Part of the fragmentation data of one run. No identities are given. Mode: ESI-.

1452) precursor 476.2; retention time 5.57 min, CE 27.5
(279.2 100)

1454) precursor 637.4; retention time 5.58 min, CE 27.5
(317.4 100)
(318.5 91)
(333.3 4)
(352.1 5)
(367.3 7)
(376.4 6)
(377.3 3)
(378.4 4)
(379.5 6)
(380.5 3)
(381.3 3)
(392.4 5)
(393.5 5)
(417.4 3)
(418.4 6)
(505.4 55)
(506.3 5)
(548.8 4)
(587.3 4)
(588.7 10)
(589.5 4)
(603.5 10)
(604.7 4)
(605.6 12)
(606.9 4)
(617.5 4)
(618.5 8)
(637.6 4)

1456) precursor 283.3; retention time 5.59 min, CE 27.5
(265.3 99)
(266.3 20)
(283.3 100)

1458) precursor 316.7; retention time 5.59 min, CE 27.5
(227.2 5)
(272.4 10)
(285.2 3)
(295.6 14)
(296.3 7)
(297.5 100)
(298.6 9)
(312.4 4)

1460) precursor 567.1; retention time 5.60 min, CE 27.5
(283.4 12)
(295.2 13)
(313.3 45)
(390.5 11)
(451.4 23)
(455.3 13)
(477.3 12)
(478.5 22)
(485.7 15)
(493.3 12)
(508.0 40)
(510.3 14)
(519.6 14)
(521.0 11)
(522.5 66)
(523.5 17)
(524.6 14)
(535.0 27)
(536.5 17)
(537.7 20)
(538.8 22)
(539.6 59)
(547.5 100)
(549.4 71)
(550.6 26)
(551.3 34)
(565.6 44)
(567.5 12)

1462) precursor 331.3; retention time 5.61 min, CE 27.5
(313.2 100)
(314.2 23)
(331.3 5)

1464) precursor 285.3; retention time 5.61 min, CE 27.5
(239.5 2)
(265.4 6)
(266.2 100)
(267.2 7)
(285.0 6)

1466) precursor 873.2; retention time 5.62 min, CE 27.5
(724.6 5)
(726.7 4)
(737.4 2)
(741.6 100)
(796.4 5)
(810.6 2)
(811.6 2)

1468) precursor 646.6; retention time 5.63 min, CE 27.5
(237.2 7)
(263.2 20)
(264.2 3)
(298.3 2)
(347.3 12)
(348.3 4)
(364.4 38)
(365.4 64)
(366.4 13)
(367.4 2)
(390.4 100)
(391.4 34)
(392.4 6)
(406.5 17)
(407.4 8)
(408.5 2)
(598.8 16)
(599.7 4)
(614.6 25)
(615.7 24)
(616.7 86)
(617.6 33)
(627.6 19)
(628.6 13)
(629.7 5)

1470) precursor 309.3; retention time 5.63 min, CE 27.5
(154.8 4)
(181.5 3)
(183.2 3)
(190.1 3)
(209.1 4)
(211.2 2)
(250.0 2)
(263.2 5)
(264.3 4)
(265.6 4)
(278.3 5)
(281.3 2)
(282.5 2)
(289.8 2)
(291.2 100)
(292.2 10)
(309.1 24)

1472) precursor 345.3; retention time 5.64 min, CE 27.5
(313.3 100)
(314.3 25)
(327.3 3)
(331.3 6)

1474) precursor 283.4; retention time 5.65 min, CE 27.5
(138.9 4)
(163.3 3)
(166.9 2)
(174.2 2)
(178.8 3)
(183.1 4)
(226.9 3)
(238.2 3)
(239.2 16)
(240.1 6)
(246.2 4)
(254.4 3)
(263.9 6)
(265.1 100)
(266.3 28)
(267.2 3)
(269.1 3)
(279.1 5)
(283.3 90)

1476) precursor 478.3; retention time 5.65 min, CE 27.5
(281.2 100)

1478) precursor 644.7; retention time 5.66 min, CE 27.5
(235.3 6)
(261.2 24)
(262.2 4)
(296.3 2)
(347.4 11)
(348.4 3)
(362.4 3)
(363.4 5)
(364.4 33)
(365.4 57)
(366.3 12)
(388.4 8)
(390.4 92)
(391.5 25)
(404.5 2)
(406.4 20)
(407.4 4)
(596.6 13)
(597.7 5)
(612.6 32)
(613.7 14)
(614.6 77)
(615.6 35)
(627.5 100)

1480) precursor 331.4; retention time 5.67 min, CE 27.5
(313.3 100)
(314.3 24)
(331.3 5)

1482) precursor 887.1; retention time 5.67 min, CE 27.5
(391.5 4)
(724.4 25)
(725.5 5)
(738.5 93)
(739.6 41)
(740.3 4)
(763.9 10)
(764.7 69)
(765.7 68)
(766.7 6)
(783.6 5)
(797.6 8)
(808.3 5)
(809.6 15)
(810.5 9)
(822.8 10)
(823.7 100)
(824.5 68)
(825.8 36)
(826.8 45)
(827.8 8)
(835.1 4)
(835.8 3)
(850.8 6)
(851.6 6)
(854.0 4)
(870.8 3)
(876.5 5)

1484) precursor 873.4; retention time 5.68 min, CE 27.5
(711.7 5)
(724.6 5)
(726.5 100)
(737.6 11)
(741.7 97)
(751.8 4)
(752.7 14)
(795.7 2)
(796.5 23)
(797.7 4)
(810.5 6)
(811.8 9)
(812.6 3)

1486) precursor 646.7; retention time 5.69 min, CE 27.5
(237.3 6)
(263.2 24)
(264.2 3)
(347.4 13)
(348.4 3)
(364.4 34)
(365.5 59)
(366.4 12)
(367.5 3)
(390.5 100)
(391.4 28)
(392.5 5)
(406.5 19)
(407.4 5)
(598.7 14)
(599.7 8)
(613.9 4)
(614.6 26)
(615.8 20)
(616.7 77)
(617.6 29)
(627.6 16)
(628.7 14)
(629.7 5)

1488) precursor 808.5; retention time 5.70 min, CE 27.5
(303.4 2)
(365.4 5)
(598.8 3)
(646.6 100)
(661.3 3)
(687.5 10)
(746.6 4)
(756.7 3)
(757.7 3)
(758.6 3)

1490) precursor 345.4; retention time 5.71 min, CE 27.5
(313.2 100)
(314.2 19)
(331.3 4)

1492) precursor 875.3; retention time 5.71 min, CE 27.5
(712.6 3)
(726.6 100)
(727.7 37)
(739.6 2)
(741.7 41)
(742.7 27)
(743.6 9)
(752.6 12)
(753.5 11)
(754.6 2)
(797.7 6)
(811.8 5)
(812.7 5)

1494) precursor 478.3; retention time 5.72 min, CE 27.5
(281.3 100)
(282.3 5)

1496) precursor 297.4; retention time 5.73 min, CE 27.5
(161.2 2)
(171.3 6)
(183.1 44)
(184.9 3)
(188.3 2)
(197.2 5)
(198.5 4)
(200.4 4)
(202.1 3)
(224.2 4)
(225.3 3)
(228.1 3)
(239.1 3)
(240.3 4)
(251.3 8)
(252.3 3)
(253.2 10)
(254.2 2)
(255.2 3)
(268.9 3)
(276.4 4)
(279.2 100)
(280.3 26)
(281.0 18)
(282.5 13)
(293.5 4)
(294.4 11)
(297.3 27)

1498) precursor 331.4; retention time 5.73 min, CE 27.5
(313.2 100)
(314.3 23)
(331.3 6)

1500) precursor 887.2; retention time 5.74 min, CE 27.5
(724.4 11)
(725.4 8)
(737.8 10)
(738.6 71)
(739.6 37)
(750.6 4)
(751.7 5)
(757.8 3)
(758.9 7)
(763.7 9)
(764.7 62)
(765.6 88)
(766.7 15)
(808.5 8)
(809.7 11)
(810.5 3)
(814.5 4)
(823.7 86)
(824.6 100)
(825.6 31)
(826.6 39)
(827.7 19)
(834.5 5)
(835.8 6)
(850.3 5)
(863.2 4)
(868.7 4)
(870.0 7)

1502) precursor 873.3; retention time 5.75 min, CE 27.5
(711.4 3)
(724.6 6)
(725.6 4)
(726.6 34)
(737.5 8)
(741.7 100)
(750.7 2)
(751.5 3)
(752.7 6)
(796.5 12)
(810.5 3)
(811.7 5)

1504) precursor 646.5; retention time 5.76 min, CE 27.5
(237.2 7)
(261.4 3)
(263.1 23)
(264.2 3)
(347.3 13)
(348.4 3)
(364.3 34)
(365.4 63)
(366.4 9)
(367.4 3)
(390.4 100)
(391.4 26)
(392.4 4)
(393.5 2)
(406.4 20)
(407.4 4)
(598.7 16)
(599.7 5)
(613.7 2)
(614.7 34)
(615.8 18)
(616.6 73)
(617.7 25)
(627.5 12)
(628.6 12)
(629.7 5)

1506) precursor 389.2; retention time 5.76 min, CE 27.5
(271.3 3)
(297.2 100)
(315.2 91)

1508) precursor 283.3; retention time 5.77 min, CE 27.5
(81.0 3)
(83.0 9)
(109.1 4)
(135.0 11)
(145.1 3)
(155.0 5)
(159.1 6)
(161.1 6)
(163.2 5)
(173.6 13)
(174.2 39)
(175.2 5)
(179.1 4)
(183.1 3)
(185.1 4)
(187.1 26)
(189.1 10)
(199.1 18)
(200.3 4)
(203.1 3)
(205.1 3)
(214.1 5)
(227.2 3)
(255.1 5)
(263.1 10)
(265.1 100)
(266.4 14)
(281.1 4)

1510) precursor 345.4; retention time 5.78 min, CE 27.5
(313.2 100)
(314.2 23)
(331.2 5)

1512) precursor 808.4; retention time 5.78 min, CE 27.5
(303.3 2)
(365.5 5)
(598.7 2)
(646.5 100)
(661.4 2)
(687.5 11)
(746.8 5)
(756.6 3)
(757.9 5)
(758.6 4)

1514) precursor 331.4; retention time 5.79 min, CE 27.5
(313.3 100)
(314.3 17)
(331.3 4)

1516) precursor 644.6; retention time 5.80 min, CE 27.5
(235.2 6)
(261.3 20)
(262.3 3)
(266.3 2)
(347.4 14)
(362.4 3)
(363.4 6)
(364.4 34)
(365.4 49)
(366.3 8)
(388.4 9)
(390.4 100)
(391.4 24)
(404.4 2)
(406.4 18)
(407.6 5)
(596.6 14)
(597.6 4)
(612.7 33)
(613.8 15)
(614.7 76)
(615.7 28)
(626.8 15)
(627.6 83)

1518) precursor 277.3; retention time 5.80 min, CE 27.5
(179.1 6)
(233.2 100)
(257.1 4)
(259.1 26)
(260.3 2)
(261.3 2)

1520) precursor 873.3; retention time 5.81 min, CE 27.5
(711.7 3)
(724.6 5)
(725.8 8)
(726.6 75)
(737.5 9)
(738.5 2)
(741.7 100)
(750.3 2)
(751.6 3)
(752.7 9)
(796.0 5)
(796.6 19)
(797.8 2)
(810.5 7)
(811.7 7)

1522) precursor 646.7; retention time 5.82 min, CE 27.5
(237.1 7)
(263.2 19)
(264.2 3)
(347.4 13)
(348.5 6)
(364.5 39)
(365.4 52)
(366.4 12)
(390.4 100)
(391.5 28)
(392.5 4)
(406.5 20)
(407.4 4)
(598.6 14)
(599.7 6)
(614.6 32)
(615.8 26)
(616.6 76)
(617.7 35)
(627.6 9)
(628.6 9)
(629.6 5)

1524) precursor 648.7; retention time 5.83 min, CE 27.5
(237.3 5)
(238.3 3)
(263.2 16)
(264.2 15)
(298.3 2)
(347.3 9)
(348.3 9)
(364.3 20)
(365.3 53)
(366.4 47)
(367.4 9)
(390.4 50)
(391.5 80)
(392.4 11)
(393.5 3)
(406.4 12)
(407.4 17)
(408.6 2)
(599.7 18)
(600.6 7)
(615.6 45)
(616.8 17)
(617.7 100)
(618.7 23)
(619.6 3)
(629.5 16)
(630.5 7)

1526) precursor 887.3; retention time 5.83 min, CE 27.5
(581.3 3)
(599.3 2)
(724.6 5)
(725.7 4)
(738.6 64)
(739.5 33)
(740.4 3)
(751.4 3)
(752.0 3)
(755.7 3)
(764.5 28)
(765.6 68)
(766.5 22)
(799.0 3)
(808.4 3)
(809.5 8)
(810.8 5)
(814.3 2)
(823.5 69)
(824.7 100)
(825.8 35)
(826.7 27)
(827.7 15)
(834.7 2)
(836.5 5)
(850.5 5)
(863.4 2)
(867.5 2)

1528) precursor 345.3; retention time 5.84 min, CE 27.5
(313.3 100)
(314.3 22)
(331.3 5)

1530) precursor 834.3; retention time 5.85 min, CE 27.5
(303.3 9)
(392.5 14)
(393.5 6)
(474.4 11)
(546.6 4)
(672.8 5)
(685.5 11)
(686.6 52)
(699.8 29)
(700.7 100)
(701.7 48)
(702.8 11)
(711.5 49)
(712.5 36)
(713.6 9)
(741.8 19)
(742.7 97)
(743.7 37)
(744.8 9)
(755.5 6)
(756.3 5)
(770.5 18)
(771.5 15)
(772.6 14)
(773.6 5)
(782.5 10)
(783.7 13)
(784.7 6)

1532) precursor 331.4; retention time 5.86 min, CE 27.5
(313.3 100)
(314.3 21)
(331.3 5)

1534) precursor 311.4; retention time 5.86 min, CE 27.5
(183.1 26)
(183.9 10)
(210.9 3)
(239.0 2)
(278.8 6)
(292.2 3)
(293.3 100)
(294.3 17)
(311.3 25)

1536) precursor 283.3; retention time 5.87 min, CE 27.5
(122.7 2)
(138.1 3)
(181.2 3)
(183.4 1)
(208.9 2)
(210.4 4)
(211.1 1)
(222.4 5)
(225.4 5)
(238.1 2)
(239.1 17)
(241.1 1)
(250.2 3)
(251.0 2)
(254.3 2)
(263.0 2)
(264.3 14)
(265.3 48)
(266.2 14)
(268.1 1)
(283.3 100)

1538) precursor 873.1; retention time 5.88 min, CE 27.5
(724.6 2)
(741.7 100)
(811.6 3)
(812.6 2)

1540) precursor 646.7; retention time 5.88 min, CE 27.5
(237.2 8)
(263.2 21)
(264.2 5)
(268.3 3)
(347.3 12)
(348.3 2)
(364.4 32)
(365.3 63)
(366.4 14)
(367.5 3)
(390.4 100)
(391.5 30)
(392.4 5)
(406.4 22)
(407.4 4)
(598.7 16)
(599.8 3)
(614.7 30)
(615.9 25)
(616.7 81)
(617.8 31)
(627.7 7)
(628.6 12)
(629.8 4)

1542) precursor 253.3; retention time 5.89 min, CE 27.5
(83.1 1)
(97.0 1)
(122.0 1)
(134.9 1)
(155.2 1)
(179.1 1)
(208.1 1)
(209.1 4)
(210.1 2)
(220.2 2)
(235.2 38)
(236.1 5)
(253.1 100)

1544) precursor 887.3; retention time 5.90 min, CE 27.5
(580.6 4)
(724.5 14)
(725.7 7)
(738.6 56)
(739.6 49)
(751.5 4)
(763.7 17)
(764.6 66)
(765.6 100)
(766.6 26)
(797.6 5)
(800.6 5)
(809.0 6)
(809.7 16)
(810.7 5)
(822.5 6)
(823.7 90)
(824.7 98)
(825.7 36)
(826.6 40)
(827.7 13)
(835.7 7)
(843.1 4)
(850.2 9)
(860.1 5)
(863.4 6)
(885.5 5)
(887.4 6)

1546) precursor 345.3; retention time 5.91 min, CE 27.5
(313.3 100)
(314.2 22)
(331.2 5)

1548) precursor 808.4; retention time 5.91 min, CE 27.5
(365.4 5)
(598.6 4)
(646.0 5)
(646.6 100)
(687.5 9)
(746.6 5)
(756.5 4)
(757.6 5)
(758.7 5)
(760.7 2)

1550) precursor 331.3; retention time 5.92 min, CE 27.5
(313.3 100)
(314.3 23)
(331.3 5)

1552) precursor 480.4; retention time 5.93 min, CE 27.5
(408.6 15)
(409.4 100)
(410.3 3)
(421.3 2)
(423.5 9)
(424.3 62)
(425.4 12)
(437.3 4)

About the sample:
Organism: Rattus norvegicus
Instrument: Thermo Q Exactive Orbitrap
Study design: Study of cerebral metabolite pools in rat brain after acute cocaine injection and after withdrawal following repeated cocaine, compared with controls.
Material: brain tissue
Method: negative mode, reversed phase C18-PFP
Sample: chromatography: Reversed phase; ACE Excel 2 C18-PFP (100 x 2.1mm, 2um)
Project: Cocaine administration and withdrawal
